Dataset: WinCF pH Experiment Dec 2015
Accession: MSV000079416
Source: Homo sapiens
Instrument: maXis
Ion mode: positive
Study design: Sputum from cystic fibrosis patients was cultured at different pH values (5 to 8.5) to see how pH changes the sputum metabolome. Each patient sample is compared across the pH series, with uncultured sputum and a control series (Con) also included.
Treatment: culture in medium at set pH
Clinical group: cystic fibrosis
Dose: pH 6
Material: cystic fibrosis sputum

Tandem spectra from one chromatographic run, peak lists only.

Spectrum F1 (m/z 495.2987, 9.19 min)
│ mz │ height │
│ 95.0853 │ 88 │
│ 126.0953 │ 97 │
│ 213.0800 │ 87 │
│ 235.0929 │ 88 │
│ 252.1917 │ 88 │
│ 254.2462 │ 428 │
│ 254.2839 │ 108 │
│ 270.3173 │ 91 │
│ 272.2552 │ 242 │
│ 350.3848 │ 88 │
│ 433.3446 │ 92 │
│ 434.3431 │ 92 │
│ 478.5031 │ 232 │
│ 478.5443 │ 91 │
│ 479.5363 │ 130 │
│ 492.4016 │ 211 │
│ 493.4033 │ 274 │
│ 495.2980 │ 1000 │

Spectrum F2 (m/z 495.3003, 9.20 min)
│ mz │ height │
│ 159.1144 │ 157 │
│ 184.0760 │ 99 │
│ 244.2588 │ 147 │
│ 254.2467 │ 366 │
│ 254.2804 │ 103 │
│ 255.2331 │ 110 │
│ 268.2999 │ 182 │
│ 270.2747 │ 413 │
│ 272.2586 │ 159 │
│ 282.2817 │ 144 │
│ 309.1298 │ 98 │
│ 335.0071 │ 89 │
│ 465.4501 │ 116 │
│ 478.5279 │ 225 │
│ 484.8620 │ 93 │
│ 492.4005 │ 147 │
│ 493.4058 │ 135 │
│ 495.2966 │ 1000 │

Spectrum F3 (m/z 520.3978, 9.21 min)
│ mz │ height │
│ 119.0882 │ 72 │
│ 145.0971 │ 64 │
│ 175.1012 │ 63 │
│ 184.0721 │ 73 │
│ 187.1085 │ 62 │
│ 206.1214 │ 79 │
│ 240.2766 │ 69 │
│ 244.2646 │ 71 │
│ 254.0482 │ 94 │
│ 254.2471 │ 1000 │
│ 255.2530 │ 298 │
│ 267.1791 │ 67 │
│ 361.1892 │ 86 │
│ 405.3202 │ 64 │
│ 459.3419 │ 82 │
│ 474.3572 │ 63 │
│ 518.2563 │ 63 │
│ 520.3955 │ 652 │

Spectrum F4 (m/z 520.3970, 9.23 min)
│ mz │ height │
│ 151.1158 │ 78 │
│ 168.1457 │ 87 │
│ 183.0439 │ 86 │
│ 223.0573 │ 91 │
│ 254.2458 │ 1000 │
│ 255.2504 │ 293 │
│ 256.1501 │ 78 │
│ 267.1583 │ 128 │
│ 294.2799 │ 104 │
│ 312.2939 │ 96 │
│ 326.2633 │ 79 │
│ 335.2436 │ 92 │
│ 339.3362 │ 92 │
│ 361.1872 │ 98 │
│ 459.3436 │ 151 │
│ 461.3560 │ 94 │
│ 518.3724 │ 102 │
│ 520.3937 │ 560 │

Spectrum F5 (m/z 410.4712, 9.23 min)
│ mz │ height │
│ 111.0777 │ 45 │
│ 111.1196 │ 55 │
│ 120.1186 │ 44 │
│ 123.1153 │ 47 │
│ 124.0921 │ 50 │
│ 124.9994 │ 60 │
│ 125.0995 │ 67 │
│ 158.2030 │ 45 │
│ 181.1875 │ 45 │
│ 184.0732 │ 125 │
│ 185.0746 │ 49 │
│ 226.1587 │ 46 │
│ 264.2697 │ 46 │
│ 270.3206 │ 47 │
│ 301.1397 │ 64 │
│ 390.3881 │ 66 │
│ 408.4077 │ 47 │
│ 410.4719 │ 1000 │

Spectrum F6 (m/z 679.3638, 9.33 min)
│ mz │ height │
│ 149.0226 │ 204 │
│ 167.0289 │ 156 │
│ 215.1425 │ 127 │
│ 279.0912 │ 102 │
│ 279.1164 │ 148 │
│ 286.3076 │ 241 │
│ 294.2801 │ 133 │
│ 335.1769 │ 208 │
│ 477.3428 │ 121 │
│ 509.1874 │ 397 │
│ 536.5037 │ 1000 │
│ 537.5062 │ 688 │
│ 538.5149 │ 263 │
│ 565.2443 │ 202 │
│ 621.3116 │ 135 │
│ 643.2957 │ 211 │
│ 676.5323 │ 106 │
│ 677.4269 │ 195 │

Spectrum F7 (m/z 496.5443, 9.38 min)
│ mz │ height │
│ 95.0881 │ 111 │
│ 143.1071 │ 105 │
│ 174.1399 │ 94 │
│ 183.1974 │ 123 │
│ 211.1376 │ 112 │
│ 240.2662 │ 147 │
│ 244.2642 │ 275 │
│ 254.2474 │ 436 │
│ 254.2826 │ 214 │
│ 268.2921 │ 267 │
│ 271.1909 │ 179 │
│ 272.2568 │ 172 │
│ 272.2917 │ 153 │
│ 273.2984 │ 120 │
│ 478.4760 │ 126 │
│ 478.5261 │ 146 │
│ 494.5620 │ 681 │
│ 496.5416 │ 1000 │

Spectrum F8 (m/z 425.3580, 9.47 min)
│ mz │ height │
│ 123.0777 │ 292 │
│ 133.1053 │ 357 │
│ 168.0837 │ 243 │
│ 184.0727 │ 330 │
│ 186.1334 │ 222 │
│ 189.1614 │ 243 │
│ 242.2834 │ 292 │
│ 262.2112 │ 222 │
│ 298.3242 │ 238 │
│ 301.1429 │ 265 │
│ 313.1796 │ 389 │
│ 341.9261 │ 303 │
│ 366.2177 │ 433 │
│ 381.1501 │ 238 │
│ 391.3618 │ 292 │
│ 406.3651 │ 227 │
│ 423.3823 │ 260 │
│ 425.3605 │ 1000 │

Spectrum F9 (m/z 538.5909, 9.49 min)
│ mz │ height │
│ 125.0950 │ 134 │
│ 150.1374 │ 126 │
│ 177.1669 │ 149 │
│ 184.0754 │ 116 │
│ 264.2672 │ 172 │
│ 268.2686 │ 110 │
│ 271.1546 │ 126 │
│ 282.3104 │ 198 │
│ 283.3269 │ 130 │
│ 286.3117 │ 120 │
│ 475.3793 │ 120 │
│ 476.4096 │ 167 │
│ 489.5128 │ 161 │
│ 535.5497 │ 128 │
│ 536.4186 │ 138 │
│ 536.4304 │ 178 │
│ 536.5775 │ 250 │
│ 538.5899 │ 1000 │

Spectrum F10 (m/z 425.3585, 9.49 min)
│ mz │ height │
│ 98.0643 │ 286 │
│ 119.0860 │ 327 │
│ 172.1674 │ 381 │
│ 173.1339 │ 333 │
│ 181.0778 │ 274 │
│ 184.0702 │ 292 │
│ 225.1582 │ 310 │
│ 228.2651 │ 393 │
│ 242.1568 │ 339 │
│ 254.2478 │ 292 │
│ 267.1790 │ 262 │
│ 285.0941 │ 262 │
│ 295.1262 │ 268 │
│ 308.3228 │ 298 │
│ 309.1751 │ 363 │
│ 312.2307 │ 274 │
│ 325.3264 │ 304 │
│ 425.3555 │ 1000 │

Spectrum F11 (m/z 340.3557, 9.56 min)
│ mz │ height │
│ 88.0770 │ 255 │
│ 95.0853 │ 199 │
│ 98.0996 │ 98 │
│ 100.0751 │ 103 │
│ 122.1027 │ 128 │
│ 125.0002 │ 131 │
│ 126.0684 │ 103 │
│ 131.1244 │ 98 │
│ 135.1127 │ 113 │
│ 139.1420 │ 113 │
│ 175.1457 │ 101 │
│ 184.0694 │ 96 │
│ 197.1091 │ 99 │
│ 265.2748 │ 99 │
│ 268.2912 │ 109 │
│ 284.2976 │ 182 │
│ 298.3127 │ 98 │
│ 340.3555 │ 1000 │

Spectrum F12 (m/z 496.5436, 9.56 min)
│ mz │ height │
│ 183.0437 │ 99 │
│ 240.2649 │ 121 │
│ 244.2607 │ 204 │
│ 254.2442 │ 865 │
│ 254.2846 │ 260 │
│ 255.2508 │ 302 │
│ 258.2816 │ 143 │
│ 268.3003 │ 147 │
│ 271.1881 │ 167 │
│ 272.2575 │ 116 │
│ 272.2938 │ 354 │
│ 286.3082 │ 136 │
│ 300.2260 │ 106 │
│ 452.3444 │ 146 │
│ 478.5329 │ 184 │
│ 479.5399 │ 142 │
│ 494.5646 │ 619 │
│ 496.5431 │ 1000 │

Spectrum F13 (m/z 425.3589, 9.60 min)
│ mz │ height │
│ 107.0834 │ 201 │
│ 109.0977 │ 154 │
│ 111.1154 │ 165 │
│ 121.1010 │ 145 │
│ 135.0042 │ 182 │
│ 147.0793 │ 162 │
│ 151.1497 │ 212 │
│ 156.1097 │ 168 │
│ 172.2066 │ 187 │
│ 200.2306 │ 159 │
│ 212.2365 │ 148 │
│ 254.2845 │ 212 │
│ 282.3518 │ 143 │
│ 296.2919 │ 187 │
│ 310.3088 │ 165 │
│ 400.4841 │ 168 │
│ 423.4809 │ 151 │
│ 425.3624 │ 1000 │

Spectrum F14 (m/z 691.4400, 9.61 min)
│ mz │ height │
│ 124.0899 │ 97 │
│ 184.0741 │ 272 │
│ 223.0930 │ 123 │
│ 234.0833 │ 95 │
│ 251.0906 │ 122 │
│ 269.0984 │ 137 │
│ 308.2915 │ 102 │
│ 320.1458 │ 131 │
│ 325.1598 │ 163 │
│ 421.3318 │ 112 │
│ 519.2944 │ 110 │
│ 549.4850 │ 272 │
│ 550.4923 │ 134 │
│ 551.5040 │ 196 │
│ 643.3314 │ 98 │
│ 688.4679 │ 171 │
│ 689.4884 │ 210 │
│ 691.4383 │ 1000 │

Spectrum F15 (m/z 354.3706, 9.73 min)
│ mz │ height │
│ 100.0902 │ 85 │
│ 125.0008 │ 107 │
│ 131.1222 │ 82 │
│ 133.1054 │ 108 │
│ 135.0781 │ 90 │
│ 136.0943 │ 82 │
│ 166.0619 │ 82 │
│ 184.0715 │ 526 │
│ 185.0727 │ 177 │
│ 211.9788 │ 95 │
│ 213.1700 │ 74 │
│ 214.2511 │ 88 │
│ 252.2896 │ 76 │
│ 264.2654 │ 490 │
│ 265.2749 │ 213 │
│ 284.2919 │ 512 │
│ 285.2945 │ 171 │
│ 354.3705 │ 1000 │

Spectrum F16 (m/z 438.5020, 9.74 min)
│ mz │ height │
│ 91.0585 │ 29 │
│ 109.1026 │ 31 │
│ 116.1113 │ 40 │
│ 121.1011 │ 29 │
│ 123.0404 │ 29 │
│ 123.1154 │ 34 │
│ 149.0168 │ 30 │
│ 214.2536 │ 33 │
│ 215.2516 │ 44 │
│ 289.1432 │ 35 │
│ 308.3406 │ 27 │
│ 376.3188 │ 27 │
│ 400.3452 │ 30 │
│ 401.3760 │ 29 │
│ 422.7697 │ 34 │
│ 436.3972 │ 39 │
│ 436.4799 │ 52 │
│ 438.5030 │ 1000 │

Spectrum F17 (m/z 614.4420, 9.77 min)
│ mz │ height │
│ 124.0921 │ 181 │
│ 135.1164 │ 133 │
│ 137.1375 │ 169 │
│ 152.1512 │ 123 │
│ 165.1612 │ 135 │
│ 173.1271 │ 137 │
│ 195.0577 │ 131 │
│ 221.0449 │ 148 │
│ 241.0827 │ 131 │
│ 277.1053 │ 125 │
│ 331.2988 │ 142 │
│ 336.3291 │ 133 │
│ 401.4180 │ 142 │
│ 502.3120 │ 167 │
│ 503.3109 │ 125 │
│ 555.3686 │ 140 │
│ 611.5736 │ 144 │
│ 614.4385 │ 1000 │

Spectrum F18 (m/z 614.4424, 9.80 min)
│ mz │ height │
│ 81.0356 │ 159 │
│ 125.0996 │ 140 │
│ 149.0459 │ 172 │
│ 169.0492 │ 138 │
│ 195.0662 │ 140 │
│ 228.1392 │ 133 │
│ 239.0888 │ 172 │
│ 281.0874 │ 131 │
│ 282.1015 │ 133 │
│ 286.3122 │ 157 │
│ 339.2892 │ 129 │
│ 401.4231 │ 224 │
│ 423.4034 │ 153 │
│ 496.4207 │ 138 │
│ 502.3271 │ 335 │
│ 504.3225 │ 148 │
│ 589.4377 │ 138 │
│ 614.4394 │ 1000 │

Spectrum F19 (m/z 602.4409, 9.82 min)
│ mz │ height │
│ 179.0729 │ 148 │
│ 197.0836 │ 135 │
│ 207.0635 │ 237 │
│ 225.0758 │ 742 │
│ 226.0771 │ 106 │
│ 243.0830 │ 125 │
│ 264.2760 │ 122 │
│ 282.1433 │ 118 │
│ 282.2821 │ 96 │
│ 337.2006 │ 103 │
│ 488.2965 │ 116 │
│ 490.3127 │ 262 │
│ 493.2805 │ 122 │
│ 545.3833 │ 165 │
│ 599.5640 │ 105 │
│ 600.4205 │ 98 │
│ 600.5494 │ 94 │
│ 602.4393 │ 1000 │

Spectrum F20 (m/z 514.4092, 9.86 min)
│ mz │ height │
│ 87.9126 │ 33 │
│ 107.0566 │ 35 │
│ 109.0319 │ 35 │
│ 109.0661 │ 238 │
│ 109.0990 │ 69 │
│ 125.0565 │ 55 │
│ 135.0427 │ 73 │
│ 136.8559 │ 33 │
│ 137.0585 │ 75 │
│ 153.0531 │ 94 │
│ 181.0477 │ 1000 │
│ 182.0531 │ 120 │
│ 199.0594 │ 214 │
│ 255.1233 │ 74 │
│ 282.2786 │ 66 │
│ 284.2576 │ 36 │
│ 511.5559 │ 87 │
│ 512.5677 │ 43 │

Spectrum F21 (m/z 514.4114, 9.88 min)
│ mz │ height │
│ 109.0648 │ 144 │
│ 109.1038 │ 70 │
│ 116.0579 │ 47 │
│ 119.0840 │ 42 │
│ 132.1041 │ 47 │
│ 135.0437 │ 46 │
│ 137.0585 │ 138 │
│ 153.0527 │ 78 │
│ 173.0165 │ 64 │
│ 177.1645 │ 44 │
│ 181.0483 │ 1000 │
│ 182.0522 │ 195 │
│ 183.0563 │ 44 │
│ 199.0558 │ 123 │
│ 200.0684 │ 42 │
│ 375.3902 │ 67 │
│ 477.4629 │ 42 │
│ 511.5649 │ 92 │

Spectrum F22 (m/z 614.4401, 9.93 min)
│ mz │ height │
│ 217.1560 │ 52 │
│ 221.0850 │ 45 │
│ 289.2886 │ 43 │
│ 336.3327 │ 39 │
│ 339.2849 │ 62 │
│ 373.3741 │ 47 │
│ 390.1701 │ 54 │
│ 401.4150 │ 56 │
│ 458.4898 │ 43 │
│ 473.3271 │ 45 │
│ 502.3126 │ 194 │
│ 503.3116 │ 73 │
│ 504.3155 │ 55 │
│ 561.5106 │ 49 │
│ 571.4871 │ 41 │
│ 612.6019 │ 41 │
│ 612.6423 │ 78 │
│ 614.4390 │ 1000 │

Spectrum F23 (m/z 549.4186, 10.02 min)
│ mz │ height │
│ 267.1536 │ 432 │
│ 282.2789 │ 1000 │
│ 282.3114 │ 303 │
│ 283.2791 │ 454 │
│ 284.2941 │ 268 │
│ 322.1975 │ 700 │
│ 323.2020 │ 171 │
│ 374.3044 │ 174 │
│ 427.3581 │ 189 │
│ 438.5149 │ 171 │
│ 487.3753 │ 233 │
│ 489.3904 │ 481 │
│ 490.3622 │ 184 │
│ 493.5593 │ 184 │
│ 508.5483 │ 221 │
│ 547.4005 │ 320 │
│ 547.6115 │ 253 │
│ 549.4231 │ 489 │

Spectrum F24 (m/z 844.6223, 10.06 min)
│ mz │ height │
│ 137.0863 │ 85 │
│ 145.1043 │ 85 │
│ 146.9829 │ 106 │
│ 184.0720 │ 1000 │
│ 185.0756 │ 77 │
│ 199.0986 │ 73 │
│ 208.0007 │ 79 │
│ 305.1581 │ 74 │
│ 337.0988 │ 106 │
│ 349.1320 │ 90 │
│ 438.5085 │ 112 │
│ 503.3182 │ 76 │
│ 522.6027 │ 79 │
│ 525.4570 │ 93 │
│ 655.5765 │ 133 │
│ 785.5533 │ 174 │
│ 787.5606 │ 112 │
│ 844.6139 │ 396 │

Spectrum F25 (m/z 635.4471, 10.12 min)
│ mz │ height │
│ 124.0456 │ 131 │
│ 125.1017 │ 126 │
│ 131.1153 │ 145 │
│ 143.1117 │ 142 │
│ 152.0654 │ 135 │
│ 170.9567 │ 133 │
│ 256.2614 │ 126 │
│ 440.5110 │ 128 │
│ 465.3470 │ 131 │
│ 466.3638 │ 131 │
│ 521.3084 │ 376 │
│ 523.3182 │ 138 │
│ 575.4208 │ 261 │
│ 632.6129 │ 344 │
│ 633.4376 │ 938 │
│ 633.5544 │ 211 │
│ 633.6103 │ 461 │
│ 635.4492 │ 1000 │

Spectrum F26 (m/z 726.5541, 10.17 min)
│ mz │ height │
│ 148.9972 │ 162 │
│ 184.0744 │ 569 │
│ 185.0728 │ 319 │
│ 235.0957 │ 174 │
│ 279.0851 │ 436 │
│ 297.0943 │ 281 │
│ 337.2714 │ 1000 │
│ 338.2753 │ 162 │
│ 339.2870 │ 240 │
│ 353.1574 │ 281 │
│ 361.2719 │ 644 │
│ 362.2718 │ 369 │
│ 363.2816 │ 162 │
│ 409.2176 │ 178 │
│ 666.4811 │ 422 │
│ 667.4778 │ 215 │
│ 723.5424 │ 200 │
│ 726.5551 │ 224 │

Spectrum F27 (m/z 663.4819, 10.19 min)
│ mz │ height │
│ 124.0884 │ 162 │
│ 125.0819 │ 155 │
│ 133.0827 │ 207 │
│ 142.1054 │ 146 │
│ 159.0695 │ 153 │
│ 291.2346 │ 183 │
│ 325.2700 │ 143 │
│ 377.2838 │ 141 │
│ 446.3262 │ 139 │
│ 542.4272 │ 225 │
│ 601.4511 │ 258 │
│ 602.4425 │ 202 │
│ 660.4847 │ 139 │
│ 660.6444 │ 237 │
│ 661.4615 │ 542 │
│ 661.5641 │ 200 │
│ 661.6339 │ 249 │
│ 663.4813 │ 1000 │

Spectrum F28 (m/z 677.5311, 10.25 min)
│ mz │ height │
│ 138.0541 │ 88 │
│ 184.0724 │ 471 │
│ 255.2064 │ 87 │
│ 264.2725 │ 239 │
│ 286.3177 │ 98 │
│ 394.2435 │ 99 │
│ 436.4823 │ 107 │
│ 536.5011 │ 219 │
│ 538.5062 │ 158 │
│ 555.4340 │ 95 │
│ 615.4631 │ 159 │
│ 618.5106 │ 164 │
│ 674.4902 │ 106 │
│ 674.5246 │ 120 │
│ 674.6046 │ 122 │
│ 675.4924 │ 706 │
│ 675.6023 │ 315 │
│ 677.5320 │ 1000 │

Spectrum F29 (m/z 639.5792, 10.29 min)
│ mz │ height │
│ 137.0583 │ 104 │
│ 181.0473 │ 273 │
│ 181.0842 │ 221 │
│ 189.1643 │ 101 │
│ 207.0614 │ 237 │
│ 209.0801 │ 414 │
│ 225.0727 │ 160 │
│ 229.0644 │ 125 │
│ 235.0559 │ 229 │
│ 253.0682 │ 1000 │
│ 254.0739 │ 102 │
│ 265.1714 │ 108 │
│ 266.2440 │ 105 │
│ 268.1863 │ 131 │
│ 294.2413 │ 122 │
│ 309.1340 │ 150 │
│ 314.2008 │ 117 │
│ 639.5787 │ 804 │

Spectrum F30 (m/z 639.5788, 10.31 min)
│ mz │ height │
│ 106.0489 │ 79 │
│ 132.0972 │ 104 │
│ 163.0753 │ 137 │
│ 179.1140 │ 82 │
│ 181.0477 │ 387 │
│ 182.0900 │ 75 │
│ 189.0519 │ 83 │
│ 193.0476 │ 117 │
│ 209.0761 │ 212 │
│ 211.0545 │ 134 │
│ 212.0623 │ 121 │
│ 229.0699 │ 150 │
│ 235.0569 │ 250 │
│ 253.0680 │ 1000 │
│ 268.2992 │ 83 │
│ 309.1274 │ 197 │
│ 313.1968 │ 129 │
│ 639.5791 │ 662 │
